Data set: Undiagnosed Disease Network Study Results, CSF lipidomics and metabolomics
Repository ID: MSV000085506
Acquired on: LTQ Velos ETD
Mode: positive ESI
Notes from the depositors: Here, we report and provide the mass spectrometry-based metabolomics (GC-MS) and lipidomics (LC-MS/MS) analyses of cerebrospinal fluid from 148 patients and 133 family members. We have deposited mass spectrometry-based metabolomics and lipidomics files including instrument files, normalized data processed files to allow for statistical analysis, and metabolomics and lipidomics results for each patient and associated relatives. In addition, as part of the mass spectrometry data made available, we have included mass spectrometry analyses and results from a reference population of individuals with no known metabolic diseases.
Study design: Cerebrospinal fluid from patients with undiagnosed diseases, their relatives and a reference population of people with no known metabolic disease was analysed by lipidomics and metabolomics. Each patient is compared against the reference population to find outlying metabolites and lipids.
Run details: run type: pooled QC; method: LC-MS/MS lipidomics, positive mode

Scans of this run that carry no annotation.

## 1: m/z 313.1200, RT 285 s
strong (>30%): 257.0555 83.0570
medium (5-30%): 313.1154 295.1968 226.9672 174.9495
weak (<5%): 294.2853 283.1123 231.0347 225.1815

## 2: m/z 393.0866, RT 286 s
strong (>30%): 337.0378
weak (<5%): 375.2567

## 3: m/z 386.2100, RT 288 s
strong (>30%): 369.1613
medium (5-30%): 368.2876
weak (<5%): 369.8066 354.2694 351.2231 331.1631 330.3444 326.2802 297.0850 279.2732

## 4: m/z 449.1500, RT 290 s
strong (>30%): 449.1505 393.0878 337.0250 260.9933
weak (<5%): 354.1918 147.1174

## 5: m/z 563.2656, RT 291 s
strong (>30%): 545.3289 531.2567 507.1729 451.1611
medium (5-30%): 546.3330 505.2480 504.1979 503.2565 502.4885 433.2276

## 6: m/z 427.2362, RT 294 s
strong (>30%): 410.3528 409.3535 369.0938 367.2231 315.3199 185.1457
medium (5-30%): 381.1816 297.0454 269.2451 253.1019

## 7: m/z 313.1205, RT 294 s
strong (>30%): 257.0513 83.0331
medium (5-30%): 295.2477 283.0615 227.0858 175.0230
weak (<5%): 296.2242 267.1530 253.0980 225.1528

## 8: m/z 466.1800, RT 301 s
strong (>30%): 393.0874 184.0738 104.1071
medium (5-30%): 449.1504 448.2835
weak (<5%): 433.1550 337.0249 283.2273 258.1111

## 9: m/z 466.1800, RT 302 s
strong (>30%): 449.1907 448.4238
medium (5-30%): 184.1082 104.1283
weak (<5%): 433.1916

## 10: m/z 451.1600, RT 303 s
strong (>30%): 451.1620 433.1555 395.1029 387.1948 331.1316
medium (5-30%): 394.0911 377.0929 339.0405 261.9968 260.9934

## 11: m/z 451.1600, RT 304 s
strong (>30%): 433.1343 395.0658 394.1895 387.1746
medium (5-30%): 393.1284
weak (<5%): 395.7119 339.0794 338.0369 331.1559

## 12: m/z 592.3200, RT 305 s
strong (>30%): 575.4557 574.4654 536.2252 487.2876
medium (5-30%): 573.5039 557.2862 551.3126 534.3000 533.3038 532.2188

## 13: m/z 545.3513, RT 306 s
strong (>30%): 536.7717 528.4094 527.3614 489.2790
medium (5-30%): 538.3474 509.7813 506.3700 499.3604 369.2628 363.4368

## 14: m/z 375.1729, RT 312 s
strong (>30%): 375.1735 319.1103 263.0476

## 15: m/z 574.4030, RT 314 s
strong (>30%): 565.3288 557.2374 556.2481 539.1633 507.4868
medium (5-30%): 566.1385 544.8447 517.4713 516.2244 184.0420

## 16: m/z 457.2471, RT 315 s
strong (>30%): 439.2523 156.0881
medium (5-30%): 440.2823 421.0774 413.1958 401.1574 399.2597 397.0227 325.1772 157.1996

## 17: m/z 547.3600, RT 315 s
strong (>30%): 530.4111 529.3741 487.2364
medium (5-30%): 541.1082 503.1709 499.3416 491.2663 488.2813 421.1959 341.1244

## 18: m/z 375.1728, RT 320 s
strong (>30%): 375.1736 319.1104 263.0477

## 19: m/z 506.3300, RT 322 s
strong (>30%): 489.3049 433.2421 432.2394 377.1795 376.1772
medium (5-30%): 488.9546 375.1744 375.1508
weak (<5%): 488.2991 171.9533

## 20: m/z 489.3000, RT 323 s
strong (>30%): 377.1790 376.1765
medium (5-30%): 433.2432 433.1548 432.2396 375.1771 321.1180 320.1125
weak (<5%): 319.1104 263.0365

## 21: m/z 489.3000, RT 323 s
strong (>30%): 433.2635 432.3103
medium (5-30%): 431.3739 377.1893 376.1809

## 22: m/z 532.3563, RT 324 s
strong (>30%): 431.2358 375.1734
medium (5-30%): 487.2990
weak (<5%): 319.1102

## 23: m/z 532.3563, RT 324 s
strong (>30%): 487.2577
medium (5-30%): 431.2195
weak (<5%): 487.9818

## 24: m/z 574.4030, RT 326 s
strong (>30%): 566.0380 565.2377 557.3868 556.4312
medium (5-30%): 539.2797 514.3152 487.2662 481.6670 388.0789 205.1432

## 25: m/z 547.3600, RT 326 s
strong (>30%): 530.3854 529.3734 488.3667 487.3626
medium (5-30%): 502.7816 489.3578 481.2896 459.4103 432.2736 398.9995

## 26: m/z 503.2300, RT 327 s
strong (>30%): 503.2272 447.1244
medium (5-30%): 353.2247 217.0724
weak (<5%): 447.8849

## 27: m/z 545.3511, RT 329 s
strong (>30%): 528.3263 527.4592 520.2801 487.4331 459.4590 433.3598 426.3970 387.3443 361.2427 278.3157

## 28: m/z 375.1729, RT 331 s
strong (>30%): 375.1738 319.1106 263.0478

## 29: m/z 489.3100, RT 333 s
strong (>30%): 377.1794 376.1761
medium (5-30%): 433.2370 375.1658 321.1149 320.1133 319.1078
weak (<5%): 240.2861 222.9720 156.0909

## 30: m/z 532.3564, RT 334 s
strong (>30%): 487.2993 431.2359 375.1734
medium (5-30%): 532.3540
weak (<5%): 319.1104
